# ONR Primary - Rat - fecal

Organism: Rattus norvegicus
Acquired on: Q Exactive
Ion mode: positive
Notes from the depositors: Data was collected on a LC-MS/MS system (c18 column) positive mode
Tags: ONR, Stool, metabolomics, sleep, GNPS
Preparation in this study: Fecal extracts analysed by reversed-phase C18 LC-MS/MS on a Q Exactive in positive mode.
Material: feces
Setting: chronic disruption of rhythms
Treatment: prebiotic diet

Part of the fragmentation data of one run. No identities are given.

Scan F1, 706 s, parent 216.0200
strong (>30%): 193.0036
medium (5-30%): 148.9773 160.9772 162.9929 164.9911 216.0197
weak (<5%): 80.9481

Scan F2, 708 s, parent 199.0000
strong (>30%): 90.9767 91.0543
medium (5-30%): 92.0577 148.9772 181.1013
weak (<5%): 106.0653

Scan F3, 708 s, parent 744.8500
strong (>30%): 64.9778 200.9524
medium (5-30%): 336.9269 404.9160
weak (<5%): 158.9641

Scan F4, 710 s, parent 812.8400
strong (>30%): 64.9779 200.9527
medium (5-30%): 90.9766 158.9640 200.9231 226.9519 336.9266 515.8674 801.7019
weak (<5%): 58.0783
